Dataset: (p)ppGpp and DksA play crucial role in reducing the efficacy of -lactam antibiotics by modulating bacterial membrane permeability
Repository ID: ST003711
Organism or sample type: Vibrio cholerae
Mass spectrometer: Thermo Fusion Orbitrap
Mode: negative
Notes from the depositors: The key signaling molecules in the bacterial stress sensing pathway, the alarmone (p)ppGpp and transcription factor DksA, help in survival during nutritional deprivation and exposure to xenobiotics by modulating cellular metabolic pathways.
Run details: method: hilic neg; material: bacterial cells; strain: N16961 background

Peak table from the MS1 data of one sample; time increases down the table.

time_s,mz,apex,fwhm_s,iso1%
859,158.0902,4.8e3,28,-
861,262.9554,5.2e3,51,-
861,532.8422,4.8e3,18,-
861,132.0301,4.7e3,27,-
863,134.0471,3.7e4,19,-
863,336.7782,5.9e3,324,-
865,102.0195,1.3e4,552,-
866,348.7863,5.6e3,324,-
866,518.6982,4.7e3,83,-
870,98.0246,3.4e4,50,-
870,112.8969,5.3e3,231,-
872,524.7714,7.9e3,46,-
872,468.8679,6.0e3,343,-
872,254.8907,5.2e3,159,-
873,130.0872,1.8e4,332,-
873,112.0038,5.4e3,168,-
873,296.9188,4.9e3,92,-
873,640.7199,4.6e3,32,-
875,115.0399,4.7e4,14,-
875,110.0246,8.7e3,235,-
875,134.9444,6.1e3,57,-
875,336.9712,5.4e3,83,-
877,123.0198,7.4e3,140,-
881,91.0035,1.4e4,641,-
881,145.0505,6.9e3,255,-
881,418.7240,5.8e3,30,-
882,83.0249,4.2e4,122,-
882,428.8569,5.7e3,67,-
882,530.7924,4.7e3,30,-
884,74.0246,1.2e4,743,-
884,380.8895,5.3e3,81,-
886,129.0556,4.2e4,25,-
886,134.0470,3.4e4,9,-
886,270.2158,5.4e3,233,-
886,604.7827,4.7e3,65,-
886,161.9445,4.6e3,39,-
888,114.0195,2.0e4,476,-
889,115.0399,4.5e4,44,-
889,173.5507,5.8e3,21,-
889,352.9191,5.1e3,18,-
889,396.8578,4.7e3,97,-
889,225.1861,4.7e3,168,-
893,221.0667,5.6e3,359,-
895,164.0208,5.8e3,48,-
895,121.0405,4.9e3,42,-
895,191.0196,4.6e3,11,-
896,183.1026,7.0e3,271,-
898,134.0471,4.0e4,25,-
898,134.8945,3.2e4,166,-
898,534.8481,6.0e3,35,-
900,127.0011,3.5e4,9,-
900,290.9358,5.2e3,260,-
900,295.2029,5.0e3,21,-
902,75.0086,4.4e4,266,-
902,143.0712,4.3e4,78,-
905,158.0821,5.6e3,294,-
907,82.0296,4.7e3,99,-
909,136.9226,4.8e3,94,-
909,306.8352,4.6e3,104,-
911,566.7695,5.1e3,129,-
911,352.2133,4.6e3,18,-
912,388.9129,5.9e3,92,-
912,510.9344,4.7e3,55,-
914,187.0098,5.6e3,244,-
916,127.0147,7.5e3,152,-
918,232.8375,5.0e3,88,-
919,378.8858,4.7e3,34,-
921,75.0086,4.5e4,18,-
921,127.0011,3.2e4,7,-
921,132.0301,4.6e3,21,-
923,105.0192,3.0e4,612,-
923,412.9573,7.0e3,57,-
923,144.0746,4.8e3,55,-
925,392.8803,2.8e4,726,-
925,202.0263,7.6e3,316,-
925,143.9913,5.0e3,48,-
927,194.9556,5.3e3,246,-
928,380.8895,4.7e3,32,-
930,394.8784,9.2e3,364,-
930,140.0352,6.2e3,118,-
932,180.8399,5.2e3,48,-
934,171.1026,4.1e4,274,-
935,115.0399,4.8e4,64,-
935,143.0712,4.6e4,56,-
935,141.0304,6.3e3,60,-
935,640.7202,5.4e3,19,-
937,129.0556,4.7e4,85,-
937,352.9193,4.8e3,145,-
937,354.8202,4.8e3,217,-
937,126.0195,4.6e3,28,-
939,121.0391,6.1e3,120,-
939,670.8375,4.6e3,46,-
941,254.9680,1.8e4,770,-
941,662.7670,7.0e3,51,-
941,158.0902,5.8e3,57,-
941,195.0775,4.7e3,94,-
941,470.7898,4.6e3,9,-
944,426.8778,5.3e3,132,-
946,129.0304,5.4e3,393,-
946,312.9269,5.0e3,104,-
946,272.8381,5.0e3,81,-
948,372.8312,4.7e3,156,-
949,566.7696,5.5e3,109,-
951,123.0086,6.6e3,134,-
953,384.8672,1.8e4,639,-
953,320.8042,4.7e3,35,-
955,96.9599,4.9e3,301,-
957,134.9444,7.3e3,134,-
957,94.0296,4.8e3,125,-
964,134.0471,3.6e4,46,-
964,238.8011,4.8e3,32,-
964,199.0976,4.8e3,19,-
967,155.0713,5.9e3,11,-
972,177.0920,5.6e3,18,-
974,320.7469,5.6e3,21,-
974,378.8647,5.2e3,95,-
974,176.9810,5.1e3,65,-
976,121.0406,5.0e3,11,-
976,126.0192,4.7e3,28,-
976,144.0746,4.6e3,65,-
978,157.0869,4.1e4,184,-
978,221.1503,7.2e3,53,-
981,116.9723,4.8e4,23,-
983,83.0249,3.8e4,41,-
983,163.0763,4.8e3,115,-
985,134.0471,4.1e4,12,-
985,124.0402,1.4e4,463,-
985,173.0818,5.0e3,65,-
987,112.0038,5.0e3,44,-
987,129.0192,4.9e3,244,-
988,143.0712,4.1e4,28,-
988,410.9100,5.3e3,95,-
988,223.0201,4.7e3,28,-
990,116.0351,1.6e4,536,-
992,143.9913,4.8e3,57,-
994,185.1183,1.8e4,754,-
994,622.7501,4.7e3,34,-
995,115.0399,4.8e4,14,7
995,314.9803,1.2e4,101,-
997,134.0471,3.5e4,21,-
997,167.0713,6.3e3,157,-
997,187.0098,5.6e3,113,-
997,506.8053,5.3e3,136,-
999,392.7971,5.2e3,16,-
1001,225.1860,5.3e3,44,-
1001,426.8004,4.8e3,14,-
1002,230.9235,7.1e3,83,-
1004,127.0011,3.1e4,9,-
1004,99.0198,6.8e3,198,-
1004,534.8481,5.3e3,74,-
1004,522.7795,4.7e3,51,-
1006,372.8312,4.7e3,78,-
1006,151.0511,4.6e3,28,-
1008,120.9276,6.3e3,39,-
1008,173.1182,6.3e3,39,-
1009,87.0086,1.8e4,632,-
1009,131.0348,5.8e3,51,-
1013,199.1340,1.2e4,699,-
1013,492.8555,4.7e3,87,-
1015,336.9713,5.7e3,100,-
1015,400.7579,5.1e3,55,-
1017,115.0399,4.8e4,28,-
1017,132.9818,1.2e4,428,-
1020,157.0869,4.0e4,58,-
1020,134.0471,3.6e4,12,-
1020,311.1689,2.2e4,7,-
1020,297.1533,1.4e4,7,-
1020,172.1059,6.1e3,74,-
1022,129.0556,4.2e4,44,-
1024,312.9269,5.0e3,173,-
1025,148.0614,8.7e3,35,-
1027,143.9913,4.6e3,118,-
1029,221.9706,5.0e3,85,-
1033,115.0399,4.0e4,7,-
1033,98.0246,3.9e4,175,-
1033,177.0920,4.8e3,99,-
1034,85.0293,5.5e3,14,-
1034,624.7461,4.9e3,182,-
1036,98.9667,4.9e4,104,-
1036,150.9479,5.3e3,290,-
1038,134.0471,4.2e4,19,-
1038,310.9345,2.4e4,665,-
1039,435.2698,5.1e3,88,-
1041,115.0399,4.4e4,32,-
1041,127.0011,3.4e4,39,-
1043,143.0712,4.4e4,102,-
1043,128.0352,1.7e4,781,-
1046,98.9667,4.6e4,27,-
1046,116.9723,4.6e4,21,-
1046,134.0471,3.9e4,18,-
1046,103.0035,7.4e3,207,-
1048,192.9586,1.4e4,449,-
1048,220.9960,4.6e3,79,-
1050,352.9451,9.8e3,350,-
1050,113.0606,6.2e3,101,-
1050,99.0450,4.8e3,108,-
1052,296.9189,4.6e3,56,-
1053,83.0249,3.3e4,48,-
1053,272.8381,5.5e3,92,-
1053,144.0746,4.6e3,141,-
